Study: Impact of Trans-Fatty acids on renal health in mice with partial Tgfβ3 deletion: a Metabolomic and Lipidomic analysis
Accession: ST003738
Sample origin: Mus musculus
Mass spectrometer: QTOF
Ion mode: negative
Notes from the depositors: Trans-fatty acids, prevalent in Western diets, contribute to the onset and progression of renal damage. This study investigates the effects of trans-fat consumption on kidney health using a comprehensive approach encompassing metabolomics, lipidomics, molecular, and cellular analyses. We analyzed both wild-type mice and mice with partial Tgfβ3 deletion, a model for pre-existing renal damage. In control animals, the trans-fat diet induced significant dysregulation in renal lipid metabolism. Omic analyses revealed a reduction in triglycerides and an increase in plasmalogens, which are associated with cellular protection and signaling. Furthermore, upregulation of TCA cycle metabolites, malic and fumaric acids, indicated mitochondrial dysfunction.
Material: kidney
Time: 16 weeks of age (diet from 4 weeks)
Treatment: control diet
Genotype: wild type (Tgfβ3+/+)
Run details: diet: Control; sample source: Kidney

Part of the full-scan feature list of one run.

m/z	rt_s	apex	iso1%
748.559	675	2.9e3	-
797.517	675	2.2e3	-
818.515	676	3.2e3	-
686.532	676	2.3e3	-
875.510	676	1.6e3	-
207.976	676	1.2e3	-
370.003	677	2.8e3	-
841.503	677	2.3e3	-
607.040	677	2.3e3	-
850.534	677	1.7e3	45
882.529	677	1.3e3	-
913.463	677	1.1e3	-
225.005	677	1.1e3	-
239.018	677	1.0e3	-
891.478	678	3.1e3	45
735.521	678	1.3e3	-
864.538	679	2.3e3	-
608.039	679	1.7e3	-
890.473	680	3.1e3	-
876.498	680	1.9e3	49
958.460	680	1.3e3	74
793.502	681	3.1e3	57
221.969	681	1.1e3	-
974.603	682	1.5e3	69
784.540	682	1.3e3	-
949.511	682	1.1e3	54
352.855	683	2.5e3	-
881.524	683	2.2e3	-
960.532	683	1.2e3	-
959.527	683	1.2e3	-
910.580	685	1.0e3	-
299.026	687	1.2e3	-
176.950	688	1.4e3	-
292.985	688	1.1e3	-
828.543	689	1.3e3	-
760.558	690	2.2e3	51
860.609	690	1.7e3	-
894.585	690	1.4e3	56
714.552	690	1.2e3	-
901.543	692	3.0e3	68
804.529	692	1.5e3	-
386.983	693	1.4e3	-
738.508	695	1.5e3	-
377.948	695	1.3e3	-
899.528	696	3.5e3	55
554.479	696	1.2e3	-
736.495	697	1.4e3	56
281.965	697	1.2e3	-
327.184	697	1.1e3	-
239.904	698	1.3e3	-
802.510	699	1.3e3	77
765.574	700	2.7e3	47
821.064	700	1.2e3	-
299.936	701	3.9e3	-
459.004	701	3.8e3	-
521.993	701	2.7e3	-
795.534	701	1.9e3	-
326.903	703	1.2e3	-
763.560	704	4.2e3	51
794.532	704	3.6e3	-
534.020	705	2.2e3	-
734.553	706	3.6e3	37
374.955	706	2.9e3	-
221.948	707	2.9e3	-
871.588	707	1.1e3	-
818.067	708	2.4e3	-
221.973	708	1.1e3	-
255.942	709	1.5e3	-
842.546	709	1.2e3	-
292.982	709	1.0e3	-
879.088	710	1.0e3	-
533.022	711	2.9e3	-
670.029	711	1.6e3	-
371.959	711	1.0e3	-
746.045	712	1.2e3	-
236.949	712	1.1e3	-
369.012	712	1.1e3	-
254.937	713	4.1e3	-
295.993	713	1.9e3	-
301.932	715	1.9e3	-
352.859	716	3.1e3	-
237.020	716	1.4e3	-
284.987	716	1.1e3	-
598.008	717	1.2e3	-
129.867	717	1.1e3	-
721.526	718	2.1e3	54
870.584	718	1.8e3	-
448.976	718	1.7e3	-
329.958	718	1.6e3	-
114.949	718	1.1e3	-
283.008	718	1.1e3	-
310.931	719	1.2e3	-
363.928	719	1.1e3	-
413.003	720	1.7e3	-
248.962	720	1.5e3	-
843.525	720	1.2e3	-
880.084	720	1.1e3	-
241.058	720	1.1e3	-
430.047	720	1.1e3	-
328.956	721	4.2e3	-
162.839	721	1.2e3	-
693.471	723	1.5e3	-
293.987	724	2.9e3	-
191.954	724	2.5e3	-
596.011	724	2.0e3	50
465.920	724	1.4e3	-
117.932	725	1.0e3	-
764.526	726	1.8e3	46
451.969	726	1.3e3	-
878.087	726	1.3e3	-
401.975	726	1.0e3	-
449.972	727	2.3e3	-
698.557	727	1.4e3	-
790.538	727	1.3e3	54
812.547	727	1.1e3	-
460.002	728	2.3e3	-
394.892	728	1.3e3	-
181.926	729	2.0e3	-
800.131	731	1.1e3	-
807.511	732	2.5e3	49
867.521	732	2.3e3	61
762.507	732	1.6e3	49
669.382	733	4.1e3	41
534.489	733	3.0e3	38
597.485	733	2.2e3	46
570.466	733	2.0e3	37
443.830	733	1.1e3	-
182.897	733	1.1e3	-
201.896	733	1.0e3	-
138.907	734	1.0e3	-
766.538	735	1.1e3	-
774.528	736	4.0e3	46
292.983	737	1.2e3	-
662.432	740	1.6e3	-
650.458	740	1.5e3	-
265.972	741	2.9e3	-
843.511	741	1.7e3	-
765.559	741	1.4e3	-
108.989	741	1.1e3	-
664.429	741	1.1e3	-
837.540	741	1.0e3	-
221.974	742	1.5e3	-
659.512	742	1.0e3	-
680.058	743	3.6e3	62
820.532	743	3.2e3	-
914.470	743	2.6e3	-
648.482	743	2.1e3	54
829.501	743	1.5e3	-
880.516	743	1.4e3	-
764.552	744	2.7e3	-
842.493	744	2.0e3	-
805.526	744	1.6e3	-
984.465	744	1.2e3	-
888.493	744	1.1e3	-
738.537	745	2.7e3	-
945.509	745	2.6e3	-
1450.133	745	2.3e3	87
906.538	745	1.9e3	46
1029.466	745	1.6e3	-
1028.459	745	1.5e3	-
891.495	745	1.4e3	-
1019.511	745	1.2e3	-
951.525	746	3.4e3	54
1013.494	746	1.6e3	-
818.552	746	1.5e3	-
1009.421	746	1.3e3	-
832.529	746	1.1e3	-
740.085	746	1.0e3	69
863.538	747	1.5e3	-
600.521	747	1.2e3	-
862.546	747	1.1e3	-
895.497	748	4.4e3	48
982.455	748	2.2e3	-
963.482	748	1.6e3	-
960.475	749	4.0e3	79
916.480	749	2.6e3	32
983.461	749	2.5e3	-
822.536	749	2.1e3	-
1051.448	749	1.4e3	53
846.485	749	1.3e3	-
281.963	749	1.0e3	-
847.490	750	3.6e3	53
739.535	750	2.5e3	50
946.504	750	2.1e3	45
795.521	750	1.7e3	-
890.491	750	1.6e3	-
311.962	750	1.3e3	-
910.475	750	1.2e3	-
1038.420	750	1.1e3	-
754.077	751	3.8e3	-
568.495	752	2.3e3	42
598.505	753	1.4e3	-
832.092	753	1.0e3	-
888.118	754	1.7e3	-
219.968	755	2.3e3	-
682.057	756	1.8e3	-
420.845	756	1.0e3	-
981.442	758	1.5e3	-
236.953	758	1.1e3	-
949.504	759	3.6e3	59
980.442	759	1.1e3	-
201.896	760	1.1e3	-
1017.490	760	1.1e3	-
901.508	761	2.4e3	50
1026.440	761	1.0e3	-
719.487	762	1.7e3	-
248.962	762	1.2e3	-
804.482	763	2.4e3	-
1003.441	764	1.1e3	-
420.842	765	1.1e3	-
957.441	766	2.3e3	-
933.443	766	1.0e3	-
926.508	767	3.1e3	40
794.534	767	1.8e3	-
956.437	767	1.5e3	-
988.466	767	1.0e3	-
993.491	768	1.7e3	-
1002.437	768	1.6e3	-
1025.431	768	1.2e3	-
1024.431	769	1.1e3	-
958.448	770	1.2e3	-
207.976	771	1.1e3	-
381.987	774	2.9e3	-
164.930	774	1.1e3	-
818.518	775	1.4e3	-
805.520	775	1.2e3	-
770.527	776	3.4e3	-
150.009	776	1.0e3	-
329.958	777	1.2e3	-
129.880	778	1.1e3	-
977.019	779	1.4e3	125
297.047	779	1.0e3	-
150.963	781	1.1e3	-
473.400	782	1.2e3	-
327.185	782	1.2e3	-
752.535	783	1.9e3	-
894.582	783	1.1e3	83
255.942	783	1.1e3	-
768.497	784	1.7e3	-
394.892	784	1.2e3	-
221.975	785	1.4e3	-
467.917	786	1.0e3	-
236.949	786	1.0e3	-
310.965	787	2.2e3	-
330.953	788	1.5e3	-
420.845	788	1.5e3	-
160.842	788	1.2e3	-
932.437	788	1.2e3	-
788.526	789	4.0e3	-
694.481	789	2.7e3	45
854.495	791	2.6e3	55
874.146	791	1.6e3	-
523.990	792	1.0e3	-
793.503	793	2.5e3	51
898.559	793	2.4e3	67
129.867	793	1.2e3	-
688.492	794	4.3e3	43
907.532	794	2.3e3	-
789.538	794	1.3e3	-
797.539	794	1.1e3	-
869.537	795	1.6e3	-
873.158	796	1.4e3	-
818.566	796	1.3e3	-
893.086	797	1.7e3	-
998.026	797	1.4e3	118
765.521	797	1.3e3	-
201.897	797	1.2e3	-
952.105	799	1.1e3	-
162.839	800	1.2e3	-
942.545	801	1.7e3	63
875.148	801	1.3e3	-
895.594	803	1.5e3	71
813.492	803	1.2e3	-
820.548	804	1.8e3	-
927.519	804	1.7e3	60
126.936	805	1.2e3	-
661.370	806	2.8e3	44
679.432	806	2.5e3	50
749.414	806	2.1e3	49
668.449	806	1.2e3	-
774.517	806	1.1e3	-
755.464	806	1.1e3	-
821.539	808	1.8e3	-
626.475	808	1.7e3	-
248.963	808	1.6e3	-
829.484	809	2.1e3	-
1011.534	810	1.7e3	-
822.561	811	2.6e3	68
352.860	812	2.1e3	-
1112.729	812	1.5e3	57
908.535	812	1.5e3	61
896.540	812	1.3e3	-
761.580	813	4.1e3	-
892.087	813	2.2e3	-
894.083	813	1.9e3	60
1011.034	813	1.3e3	71
912.515	813	1.1e3	-
828.480	814	2.5e3	-
791.588	814	1.9e3	-
785.549	814	1.2e3	-
137.899	814	1.0e3	-
759.501	815	2.6e3	40
798.563	815	2.5e3	-
889.119	815	1.4e3	-
906.110	815	1.2e3	-
953.500	815	1.1e3	-
796.543	815	1.0e3	-
140.900	816	2.1e3	-
243.890	816	1.3e3	-
890.115	816	1.3e3	-
838.558	816	1.2e3	-
847.535	816	1.1e3	-
760.545	816	1.1e3	-
176.909	816	1.0e3	-
804.476	818	2.9e3	49
199.900	818	2.2e3	-
165.939	818	2.1e3	-
799.566	818	1.4e3	-
774.536	818	1.1e3	-
122.931	818	1.0e3	-
990.029	819	3.1e3	60
1048.500	819	1.7e3	47
962.132	819	1.3e3	-
207.976	819	1.2e3	-
1013.030	819	1.2e3	87
1013.526	820	2.5e3	-
163.924	820	2.5e3	-
836.561	820	2.1e3	-
976.423	820	1.9e3	56
1132.463	820	1.3e3	65
927.424	820	1.1e3	-
907.430	821	4.1e3	-
744.498	821	1.8e3	-
1045.935	821	1.5e3	-
892.468	821	1.5e3	85
922.484	821	1.5e3	75
1054.520	821	1.4e3	-
975.417	821	1.4e3	-
862.436	821	1.0e3	-
840.532	822	3.6e3	56
898.483	822	3.2e3	61
854.572	822	3.1e3	19
1064.477	822	2.4e3	58
902.530	822	2.4e3	60
1055.532	822	1.9e3	45
966.470	822	1.2e3	-
936.512	822	1.1e3	-
910.510	822	1.1e3	-
990.528	823	2.9e3	-
110.984	823	2.2e3	-
1109.473	823	1.4e3	77
327.233	823	1.1e3	-
1095.494	823	1.1e3	-
980.512	824	3.7e3	51
842.531	825	1.5e3	-
924.487	825	1.1e3	-
860.437	826	1.6e3	53
792.538	827	3.3e3	50
1000.499	827	1.7e3	53
150.009	827	1.1e3	-
932.511	828	2.0e3	56
819.542	830	1.9e3	-
850.484	830	1.3e3	-
859.431	830	1.2e3	-
806.569	831	2.0e3	-
743.540	832	3.1e3	34
872.483	832	1.9e3	58
868.465	832	1.9e3	-
838.432	832	1.2e3	71
836.479	832	1.1e3	-
952.424	833	2.5e3	-
869.457	833	2.4e3	43
886.503	833	2.2e3	47
720.496	833	1.9e3	-
303.233	833	1.5e3	-
901.479	833	1.4e3	-
736.549	834	2.6e3	-
942.468	834	1.2e3	83
950.491	835	1.9e3	-
951.418	835	1.6e3	-
925.444	835	1.3e3	68
1003.037	835	1.1e3	-
225.006	836	1.5e3	-
1021.046	836	1.5e3	98
1004.511	838	2.4e3	-
937.609	838	1.9e3	67
1016.478	838	1.5e3	-
997.422	838	1.0e3	-
1000.529	839	2.1e3	-
939.536	839	2.0e3	60
878.527	839	1.5e3	-
953.429	839	1.1e3	-
989.510	839	1.1e3	-
1000.042	840	2.0e3	55
949.492	840	1.9e3	-
1031.531	840	1.2e3	-
806.569	841	2.1e3	-
965.529	841	1.4e3	62
1003.511	842	3.7e3	-
1085.471	842	1.1e3	-
